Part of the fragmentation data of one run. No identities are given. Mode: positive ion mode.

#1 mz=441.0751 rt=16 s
80.9482 ... 63; 82.9450 ... 18; 104.9925 ... 2; 116.9916 ... 5; 135.0027 ... 20; 203.0521 ... 100; 204.0566 ... 6; 225.0343 ... 17; 261.0108 ... 24; 263.0089 ... 6

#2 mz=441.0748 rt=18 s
80.9483 ... 56; 82.9449 ... 19; 116.9922 ... 9; 135.0023 ... 18; 203.0527 ... 100; 204.0541 ... 5; 225.0341 ... 18; 261.0111 ... 19; 261.0933 ... 3; 263.0079 ... 7; 263.0784 ... 3

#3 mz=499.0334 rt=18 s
142.9488 ... 13; 175.1183 ... 3; 177.0241 ... 2; 180.9767 ... 2; 203.0527 ... 100; 204.0537 ... 6; 222.0167 ... 3; 319.0656 ... 3; 319.1025 ... 3; 321.0791 ... 2; 365.1093 ... 16; 366.1081 ... 2; 497.1496 ... 9

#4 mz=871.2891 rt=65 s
145.0318 ... 9; 162.0586 ... 24; 274.0743 ... 3; 291.1011 ... 100; 292.1047 ... 12; 293.0992 ... 4

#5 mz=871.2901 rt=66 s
145.0317 ... 10; 162.0587 ... 21; 274.0736 ... 2; 291.1006 ... 100; 292.1038 ... 13; 293.0975 ... 5

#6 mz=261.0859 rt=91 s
115.0521 ... 4; 116.0555 ... 2; 118.0623 ... 6; 120.0833 ... 3; 131.0455 ... 2; 132.0780 ... 2; 136.0765 ... 2; 142.0636 ... 20; 144.0805 ... 3; 145.0773 ... 5; 146.0634 ... 4; 159.0922 ... 3; 160.0744 ... 3; 170.0599 ... 100; 171.0620 ... 11; 188.0692 ... 42; 189.0750 ... 3

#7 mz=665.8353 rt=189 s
116.0707 ... 4; 131.0780 ... 5; 213.1240 ... 100; 214.1249 ... 9; 242.1113 ... 5; 409.1820 ... 4; 437.2017 ... 5; 464.2287 ... 4; 539.9863 ... 5; 622.0268 ... 97; 623.0272 ... 17; 624.0275 ... 4

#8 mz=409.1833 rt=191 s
164.1076 ... 8; 203.0567 ... 6; 212.1278 ... 12; 229.1212 ... 5; 230.1389 ... 11; 323.1986 ... 16; 371.2192 ... 7; 409.1845 ... 100

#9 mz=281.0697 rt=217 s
56.9676 ... 3; 105.0004 ... 8; 107.0137 ... 4; 107.0868 ... 3; 123.0109 ... 10; 135.0780 ... 10; 137.0588 ... 6; 141.0226 ... 10; 145.0270 ... 6; 149.0599 ... 3; 151.0075 ... 14; 152.0831 ... 3; 159.0328 ... 3; 169.0173 ... 43; 170.0209 ... 3; 177.0557 ... 3; 187.0269 ... 68; 205.0381 ... 100; 206.0406 ... 6; 225.1140 ... 14

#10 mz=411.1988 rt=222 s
155.1043 ... 6; 186.0891 ... 5; 205.0340 ... 6; 219.0969 ... 5; 411.2010 ... 100

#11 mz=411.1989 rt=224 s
76.7998 ... 3; 411.1973 ... 100

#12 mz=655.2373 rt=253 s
125.0640 ... 6; 131.0488 ... 7; 137.0595 ... 24; 151.0404 ... 100; 152.0409 ... 9; 163.0746 ... 12; 169.0504 ... 7; 175.0753 ... 43; 176.0809 ... 5; 295.0867 ... 6; 325.1464 ... 17; 326.1464 ... 7

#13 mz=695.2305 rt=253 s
159.1170 ... 6; 177.1290 ... 9; 203.1761 ... 12; 245.0836 ... 10; 253.1898 ... 10; 259.0930 ... 7; 281.1863 ... 7; 299.2015 ... 13; 382.1366 ... 10; 383.1487 ... 22; 443.2525 ... 7; 461.2563 ... 7; 519.2534 ... 9; 521.2737 ... 21; 695.2313 ... 100

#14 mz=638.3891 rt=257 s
124.1112 ... 100; 238.1458 ... 8; 458.3287 ... 23; 459.3293 ... 6; 460.3397 ... 12; 476.3302 ... 10; 638.3888 ... 55

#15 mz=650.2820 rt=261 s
85.0283 ... 5; 145.0517 ... 9; 147.1198 ... 6; 163.0586 ... 11; 167.1041 ... 5; 253.1907 ... 16; 254.1992 ... 7; 263.0606 ... 12; 271.2078 ... 13; 279.0367 ... 8; 295.1375 ... 5; 311.0845 ... 7; 333.0610 ... 33; 334.0674 ... 10; 335.0581 ... 10; 336.0663 ... 8; 337.1044 ... 23; 338.1120 ... 8; 353.0899 ... 17; 363.0539 ... 10; 381.0685 ... 6; 415.3209 ... 10; 423.0792 ... 18; 433.2580 ... 4; 433.3400 ... 4; 441.0905 ... 7; 488.1967 ... 7; 525.1129 ... 6; 543.1230 ... 10; 560.2480 ... 10; 560.7495 ... 7; 569.2516 ... 7; 585.1326 ... 36; 586.1374 ... 12; 650.2792 ... 100

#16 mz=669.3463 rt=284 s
477.9817 ... 4; 489.2895 ... 7; 491.3027 ... 13; 540.0120 ... 8; 622.0283 ... 100; 623.0304 ... 14; 669.3447 ... 38

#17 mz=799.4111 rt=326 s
85.0292 ... 5; 129.0537 ... 4; 147.1189 ... 4; 269.2256 ... 7; 797.3917 ... 5; 799.4092 ... 100

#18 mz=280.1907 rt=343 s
122.0383 ... 10; 137.0178 ... 3; 137.0585 ... 100; 138.0628 ... 10

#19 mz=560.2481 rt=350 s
121.1005 ... 3; 125.0972 ... 3; 145.0488 ... 4; 147.1176 ... 6; 158.9961 ... 4; 159.1153 ... 4; 161.1330 ... 3; 177.0060 ... 3; 181.1223 ... 3; 191.0357 ... 4; 213.0081 ... 3; 219.0185 ... 7; 237.0262 ... 4; 253.1949 ... 13; 254.1985 ... 3; 261.0274 ... 6; 263.0591 ... 47; 271.2035 ... 9; 272.0635 ... 8; 273.0296 ... 3; 279.0383 ... 18; 323.0798 ... 6; 333.0510 ... 3; 344.0834 ... 9; 353.0915 ... 48; 363.0624 ... 5; 379.2993 ... 4; 381.0653 ... 7; 397.3106 ... 3; 423.0819 ... 19; 441.0915 ... 6; 479.2209 ... 9; 479.7318 ... 5; 525.1123 ... 4; 543.1288 ... 4; 560.2480 ... 100

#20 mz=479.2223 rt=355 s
109.0960 ... 6; 127.0409 ... 7; 131.0823 ... 7; 133.0994 ... 8; 143.0878 ... 6; 155.0304 ... 8; 159.1206 ... 10; 171.1126 ... 6; 173.1336 ... 10; 177.0061 ... 11; 219.0192 ... 10; 237.0285 ... 14; 242.0564 ... 6; 253.1953 ... 29; 254.2004 ... 7; 255.0428 ... 9; 261.0281 ... 12; 263.0580 ... 27; 271.2057 ... 19; 272.0647 ... 51; 279.0379 ... 22; 280.2626 ... 9; 281.0753 ... 6; 298.2731 ... 9; 316.2854 ... 26; 317.2872 ... 10; 345.0495 ... 11; 363.0596 ... 32; 381.0695 ... 32; 423.0811 ... 100; 424.0794 ... 14; 441.0908 ... 80; 442.0956 ... 17; 443.0994 ... 8; 445.0922 ... 6; 479.2227 ... 75

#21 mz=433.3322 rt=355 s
119.0858 ... 4; 121.1022 ... 3; 125.0945 ... 4; 135.0995 ... 2; 135.1176 ... 2; 145.1017 ... 7; 147.1162 ... 9; 159.1167 ... 4; 161.1317 ... 4; 171.1138 ... 4; 173.1297 ... 8; 187.1463 ... 2; 253.1951 ... 61; 254.1969 ... 14; 271.2057 ... 100; 272.2084 ... 27; 283.2397 ... 3; 289.2178 ... 10; 290.2204 ... 4; 433.3338 ... 7

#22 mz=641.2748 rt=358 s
97.0294 ... 4; 127.0404 ... 5; 145.0487 ... 8; 191.0429 ... 3; 200.0460 ... 4; 241.0434 ... 4; 263.0590 ... 56; 272.0661 ... 5; 273.0271 ... 5; 279.0415 ... 4; 289.2144 ... 3; 335.1819 ... 6; 344.0870 ... 100; 345.0933 ... 8; 346.0929 ... 4; 363.0623 ... 5; 381.0689 ... 4; 398.1944 ... 11; 398.6971 ... 10; 399.1979 ... 3; 407.2035 ... 5; 478.2109 ... 6; 479.2226 ... 27; 479.7228 ... 11; 480.2253 ... 6; 488.2267 ... 10; 525.1165 ... 7; 560.2508 ... 9; 560.7626 ... 5; 561.2596 ... 3; 641.2717 ... 59

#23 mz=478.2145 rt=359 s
98.9743 ... 5; 158.9946 ... 9; 177.0079 ... 12; 182.0330 ... 7; 191.0372 ... 5; 219.0204 ... 5; 237.0265 ... 5; 263.0556 ... 12; 271.2043 ... 6; 272.0589 ... 5; 279.0367 ... 7; 289.2169 ... 6; 334.1723 ... 16; 334.6758 ... 11; 363.0671 ... 7; 397.1889 ... 58; 397.6934 ... 31; 398.1967 ... 7; 423.0761 ... 5; 441.0897 ... 6; 478.2151 ... 100

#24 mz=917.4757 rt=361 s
91.0384 ... 11; 97.0277 ... 6; 127.0377 ... 13; 145.0484 ... 59; 146.0533 ... 6; 163.0597 ... 100; 164.0639 ... 5; 271.2033 ... 9; 272.2070 ... 4; 289.0924 ... 4; 289.2153 ... 22; 290.2176 ... 9; 325.1115 ... 10; 326.1144 ... 4; 395.2950 ... 5; 396.2931 ... 4; 413.3043 ... 38; 414.3097 ... 18; 415.3225 ... 36; 416.3226 ... 9; 431.3146 ... 60; 432.3185 ... 24; 433.3337 ... 21; 434.3367 ... 9; 453.1982 ... 4; 593.3698 ... 4

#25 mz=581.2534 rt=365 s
109.0955 ... 4; 127.0397 ... 4; 145.1028 ... 6; 161.1293 ... 6; 177.0091 ... 5; 190.0308 ... 5; 212.0444 ... 17; 221.0507 ... 8; 237.0293 ... 5; 245.0503 ... 5; 253.1960 ... 19; 254.0483 ... 4; 261.0254 ... 8; 263.0608 ... 5; 271.2034 ... 16; 272.2137 ... 5; 279.0336 ... 6; 284.0656 ... 66; 285.0729 ... 4; 293.0741 ... 5; 321.0486 ... 10; 344.0847 ... 17; 363.0565 ... 5; 365.0921 ... 21; 374.0973 ... 70; 375.1068 ... 4; 379.2968 ... 5; 381.0726 ... 7; 397.3061 ... 4; 405.0665 ... 8; 423.0825 ... 4; 424.0815 ... 4; 465.0955 ... 9; 479.2295 ... 4; 498.1981 ... 4; 581.2524 ... 100

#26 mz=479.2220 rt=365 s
127.0379 ... 4; 158.9960 ... 6; 161.0295 ... 2; 177.0070 ... 8; 182.0352 ... 4; 189.0099 ... 2; 191.0390 ... 5; 195.0137 ... 2; 200.0436 ... 3; 206.1047 ... 4; 219.0194 ... 2; 233.0514 ... 2; 237.0266 ... 4; 261.0271 ... 3; 263.0595 ... 13; 271.2038 ... 2; 272.0630 ... 8; 279.0387 ... 6; 289.2137 ... 3; 321.0508 ... 2; 326.1733 ... 3; 335.1790 ... 17; 335.6800 ... 5; 363.0578 ... 3; 389.1854 ... 3; 398.1970 ... 58; 398.6983 ... 28; 399.1996 ... 8; 399.7004 ... 4; 400.1974 ... 2; 407.2085 ... 2; 423.0786 ... 4; 425.3096 ... 2; 441.0914 ... 3; 442.3096 ... 2; 479.2223 ... 100

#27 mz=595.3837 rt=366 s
137.0587 ... 100; 138.0636 ... 4; 147.1146 ... 3; 153.1280 ... 2; 161.1312 ... 4; 170.1534 ... 2; 182.1556 ... 5; 253.1947 ... 22; 254.2014 ... 3; 271.2061 ... 26; 272.2075 ... 3; 289.2171 ... 6; 294.2038 ... 6; 306.2088 ... 11; 415.3243 ... 3; 433.2571 ... 11; 433.3320 ... 2; 451.2679 ... 10; 452.2681 ... 4; 595.3891 ... 4

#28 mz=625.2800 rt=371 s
263.0596 ... 2; 393.9711 ... 3; 415.9698 ... 2; 455.9860 ... 2; 475.9926 ... 4; 477.9915 ... 5; 540.0056 ... 13; 541.0078 ... 3; 558.0177 ... 5; 585.1339 ... 2; 622.0293 ... 100; 623.0321 ... 26; 625.2789 ... 3

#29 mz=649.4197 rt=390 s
330.2038 ... 63; 331.2053 ... 13; 332.2089 ... 2; 337.1027 ... 3; 342.2043 ... 100; 343.2067 ... 23; 344.2083 ... 2

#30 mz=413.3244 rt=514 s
337.2082 ... 10; 413.3224 ... 100

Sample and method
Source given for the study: food fermentation metagenome
MS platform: maXis
Preparation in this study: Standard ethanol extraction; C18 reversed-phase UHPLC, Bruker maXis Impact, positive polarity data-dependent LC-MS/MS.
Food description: 8 Sriracha
Material: Hot_pepper_sauce
Method: maXis Impact, C18 RP-UHPLC, positive mode LC-MS/MS
Extract: ethanol
Data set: GFOP - Food - Plate4 fermented
